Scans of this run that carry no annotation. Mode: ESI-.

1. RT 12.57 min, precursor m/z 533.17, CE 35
191.01/100

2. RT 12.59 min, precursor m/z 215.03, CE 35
178.94/100|161.02/7

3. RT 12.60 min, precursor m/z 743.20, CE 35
647.10/100|707.03/76|629.17/36|587.29/31|708.12/31|648.08/25|649.12/22|709.19/20
545.01/18|484.99/16|503.07/15|340.92/10|425.31/9|383.18/8|467.02/8|443.50/7
486.28/6|631.27/6|630.31/6|588.33/5

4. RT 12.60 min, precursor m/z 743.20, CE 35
648.05/100|708.18/71|630.03/64|588.12/34|486.10/26|647.17/17|485.08/16|546.03/16
425.18/11|426.22/11|341.03/10|545.04/9|587.05/8|707.42/6|504.09/6|444.17/6
342.14/5|503.19/5|468.13/4

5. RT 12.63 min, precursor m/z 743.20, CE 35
707.05/100|647.14/90|587.15/33|709.23/30|629.11/30|484.98/21|649.23/21|545.04/18
425.13/12|443.08/12|648.19/12|466.92/9|631.09/9|503.13/9|340.96/9|589.22/9
708.05/7

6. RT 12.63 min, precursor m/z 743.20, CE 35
648.12/100|708.26/81|588.26/35|630.24/34|647.48/31|546.13/14|707.65/13|587.42/12
486.02/11|443.93/11|545.03/11|629.48/9|504.03/7|340.92/7|468.21/7|484.93/6
342.12/6|443.00/5|467.22/5|425.09/5|426.08/5|384.37/4|503.10/4

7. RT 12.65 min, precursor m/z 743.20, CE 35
707.13/100|647.09/96|629.16/36|587.20/32|708.19/30|709.14/24|649.14/20|485.09/19
648.09/18|545.02/16|425.16/12|443.17/11|341.09/11|503.07/10|589.16/8|630.46/6
486.05/6|467.12/5|546.07/5|631.28/5|588.18/5

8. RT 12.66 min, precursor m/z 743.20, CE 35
648.19/100|708.22/62|629.98/33|647.30/32|588.31/28|707.44/25|546.10/15|484.94/14
486.06/13|443.08/11|587.34/10|426.14/10|444.05/10|545.04/8|425.10/8|383.10/7
503.22/6|342.12/5|468.08/5|384.09/4

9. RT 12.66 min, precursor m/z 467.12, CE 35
161.01/100|178.97/78|287.15/42|421.17/35|341.04/28|281.09/24|221.01/22|262.90/16
232.86/12|323.03/10|407.09/8|250.68/8|377.06/6|431.13/6|304.97/6

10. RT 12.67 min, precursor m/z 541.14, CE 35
503.22/100|504.33/36|425.14/12|505.33/12|340.94/9|443.14/5

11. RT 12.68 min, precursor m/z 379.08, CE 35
160.96/100|179.02/61|341.08/46|342.07/20|280.97/17|162.02/14|125.00/12|322.99/10
142.99/9|262.90/8|179.93/7|113.00/6|216.96/6|361.19/6|343.10/5|221.05/5
232.89/4

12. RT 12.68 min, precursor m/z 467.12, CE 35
160.91/100|179.04/66|341.01/36|287.08/27|421.11/26|221.04/18|262.98/11|142.94/10
281.00/9|305.07/8|407.09/6|322.63/5|430.92/5

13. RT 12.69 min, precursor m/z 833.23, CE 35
587.27/100|629.15/62|647.18/56|425.08/25|545.05/23|787.18/22|485.03/14|707.07/13
443.02/13|383.21/11|467.13/8|341.07/5|797.38/5

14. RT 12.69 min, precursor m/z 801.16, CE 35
765.02/100|705.13/24|645.31/16|278.93/6|543.19/5|707.49/4

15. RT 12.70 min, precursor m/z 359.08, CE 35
323.03/100|263.06/27|305.04/19|178.97/9|232.93/7|320.96/5|293.18/5|314.84/5
341.16/5|161.06/4|281.02/4

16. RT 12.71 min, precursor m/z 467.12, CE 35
160.92/100|178.95/83|421.25/39|221.10/31|287.11/29|341.02/17|280.91/14|143.00/12
407.28/9|262.66/8|305.15/8|431.10/4

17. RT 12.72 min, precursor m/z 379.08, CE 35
160.93/100|178.96/56|341.09/50|342.02/22|162.05/18|280.89/17|124.90/16|180.05/11
322.97/10|343.10/9|262.86/8|221.05/8|112.99/6|143.03/6|361.15/5|281.96/5
162.97/4

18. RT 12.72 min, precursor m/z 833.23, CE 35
587.19/100|629.13/64|647.14/58|787.22/29|545.23/21|425.14/21|443.11/15|707.08/15
485.13/14|383.14/10|467.15/8|340.99/8|605.14/5

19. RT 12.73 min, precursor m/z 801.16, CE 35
765.08/100|704.89/75|645.16/60|542.60/25|602.96/14|482.81/8|524.96/7|764.45/7
687.33/6|758.71/5|279.28/5|754.94/4

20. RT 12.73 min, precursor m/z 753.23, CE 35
464.41/100|321.15/86|571.32/76|393.83/71|734.73/44|411.01/40|679.09/39|548.97/36
695.52/32|706.91/31|733.13/25|627.29/24|556.35/19|547.12/13

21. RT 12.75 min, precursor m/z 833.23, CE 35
587.22/100|629.12/71|647.17/62|787.24/33|425.08/24|545.20/22|484.96/20|443.11/14
707.10/12|467.09/10|383.15/10|503.05/7|341.07/7|569.19/6

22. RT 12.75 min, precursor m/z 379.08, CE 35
160.93/100|178.96/59|341.07/51|342.19/18|124.96/15|280.80/15|162.02/14|180.01/11
322.95/9|361.05/8|262.93/8|143.02/7|221.03/5|343.05/5|112.93/5|282.08/5

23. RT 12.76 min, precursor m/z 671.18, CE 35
425.02/100|467.16/66|485.09/54|455.24/29|625.20/27|635.18/25|383.16/20|323.18/14
407.27/12|412.94/10|545.16/8|443.10/8|280.88/6|341.08/6|539.20/5|262.93/4

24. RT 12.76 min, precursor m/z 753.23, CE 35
707.05/100|605.29/46|715.44/31|679.12/25|411.05/24|596.71/15|716.89/15|452.22/11
693.54/7

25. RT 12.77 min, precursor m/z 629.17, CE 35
503.27/100|341.07/20|583.23/18|383.25/14|425.09/13|467.24/6|592.22/5|220.93/5
591.35/4

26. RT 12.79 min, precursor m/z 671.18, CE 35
425.04/100|467.08/67|484.96/60|383.24/26|625.19/19|635.13/17|407.15/15|455.21/14
539.17/8|545.14/6|304.99/6|323.10/5

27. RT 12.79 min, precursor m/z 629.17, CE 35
503.25/100|583.23/14|341.10/13|383.14/13|425.20/8|593.03/5

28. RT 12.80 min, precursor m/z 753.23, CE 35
707.33/100|605.22/69|717.08/53|497.22/43|621.20/36|693.31/33|635.81/32|626.88/24
669.26/18|435.80/16|647.47/9

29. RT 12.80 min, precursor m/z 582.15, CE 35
484.95/100|467.07/40|425.11/38|545.02/29|383.01/12|486.03/12|179.00/10|468.13/8
340.98/7|304.96/6|426.17/6|412.99/6|455.26/6|238.87/4|323.01/4

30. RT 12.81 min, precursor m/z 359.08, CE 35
323.18/100|263.05/41|322.58/19|305.06/9|320.97/8|232.92/7|314.68/6|341.04/5
160.98/5

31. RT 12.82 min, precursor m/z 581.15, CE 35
484.97/100|467.11/48|425.11/40|545.07/23|382.99/10|455.23/9|341.08/8|179.00/8
323.14/5|413.03/4

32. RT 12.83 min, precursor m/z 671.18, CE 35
425.16/100|467.06/99|484.99/96|634.98/25|545.20/21|383.28/20|625.28/20|539.17/19
455.14/16|407.11/14|382.52/11|305.02/8|612.43/7|328.84/5|633.28/5|323.09/4
365.28/4|443.05/4|611.18/4|262.76/4|341.02/4

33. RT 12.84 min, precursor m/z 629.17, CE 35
503.20/100|341.19/15|583.18/9|383.25/7|425.05/6

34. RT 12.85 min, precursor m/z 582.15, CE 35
484.97/100|545.03/43|467.09/42|425.13/34|486.09/17|382.99/11|468.04/9|178.93/8
455.21/7|546.06/7|426.09/6|239.00/5|341.01/4|323.04/4

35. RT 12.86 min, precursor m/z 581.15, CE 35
484.98/100|467.06/49|425.14/46|545.01/33|383.08/13|179.04/6|322.90/5|455.11/5
304.93/5|340.97/4

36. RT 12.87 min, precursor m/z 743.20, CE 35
647.16/100|707.03/75|587.17/36|629.19/31|544.98/22|485.02/16|425.12/12|443.12/11
503.08/11|341.03/9|383.03/6|466.95/5

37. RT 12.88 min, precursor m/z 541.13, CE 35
503.24/100|504.20/60|505.23/18|199.01/10|341.01/9|502.57/9|424.98/6|161.00/4

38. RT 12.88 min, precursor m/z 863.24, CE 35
827.16/100|665.04/30|605.14/5|587.12/5|503.08/5|707.40/5

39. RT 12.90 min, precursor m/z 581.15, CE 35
485.07/100|545.11/41|467.01/40|425.22/26|383.10/9|178.93/7|340.95/5

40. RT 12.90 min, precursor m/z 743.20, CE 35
647.10/100|707.06/71|587.23/39|629.22/28|545.11/20|485.06/15|341.06/11|503.16/10
467.09/10|443.09/10|425.03/9|383.03/5

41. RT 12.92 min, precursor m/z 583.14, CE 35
547.30/100|485.01/43|485.98/30|546.09/21|545.08/17|425.19/16|467.19/13|468.06/9
426.26/8|383.08/8|487.01/7|179.06/5

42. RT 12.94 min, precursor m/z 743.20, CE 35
647.15/100|707.18/66|587.19/42|629.17/27|545.03/20|485.16/16|503.02/14|341.18/8
425.12/7|442.96/7|383.12/4|467.28/4

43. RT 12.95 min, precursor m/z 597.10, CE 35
561.13/100|272.95/5|539.14/5

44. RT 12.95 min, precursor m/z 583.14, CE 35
547.21/100|485.02/30|486.03/13|544.98/12|425.15/11|546.03/10|467.06/10|487.15/4
468.09/4

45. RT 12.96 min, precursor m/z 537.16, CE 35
501.18/100|369.16/59

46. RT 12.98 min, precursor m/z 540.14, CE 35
503.22/100|504.22/26|341.00/8|425.02/8|383.17/4

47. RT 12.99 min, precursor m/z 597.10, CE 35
561.13/100|539.21/11|483.04/6|339.22/5

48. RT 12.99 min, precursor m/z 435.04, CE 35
398.98/100|397.71/55|343.98/38|377.03/30|374.98/27|301.00/25|388.95/23|345.10/20
358.18/19|230.43/19|314.43/17|336.08/16|127.02/15|288.93/15|309.07/15|321.09/14
160.99/13|232.37/12|305.07/12|212.62/11|391.92/11|417.08/11|167.16/10|272.29/10
396.31/10|272.91/10|347.20/10|363.00/10

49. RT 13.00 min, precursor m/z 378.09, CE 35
160.97/100|342.19/76|162.00/63|178.97/44|341.17/25|179.99/23|281.95/23|280.93/21
323.90/14|359.93/9|221.03/9|263.67/8|250.44/6|197.06/5|264.28/5|340.32/5
113.05/5|215.17/4

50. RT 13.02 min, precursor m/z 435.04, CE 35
399.20/100|397.05/56|398.58/31|377.29/26|417.40/19|272.70/16|321.27/16|343.06/15
389.14/13|378.19/11|323.38/10|199.23/9|302.14/8|380.14/8|381.03/8|157.06/8
362.03/7|363.10/6|217.05/6|337.33/6|317.18/6|315.04/6|197.24/6|416.72/6
365.99/6|326.66/6|210.98/5|375.27/5

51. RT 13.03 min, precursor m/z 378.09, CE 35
160.94/100|342.14/67|178.95/54|162.00/48|341.01/38|179.95/30|280.92/19|360.18/18
281.92/16|143.02/11|263.96/10|222.14/9|323.99/7|359.17/6|215.05/6|197.91/5
112.89/5|322.93/5|252.05/4

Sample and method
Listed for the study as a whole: food metagenome, blank sample
Instrument: LTQ-FT (Thermo Fisher Scientific)
Run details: organism: food metagenome; food: Bread
Data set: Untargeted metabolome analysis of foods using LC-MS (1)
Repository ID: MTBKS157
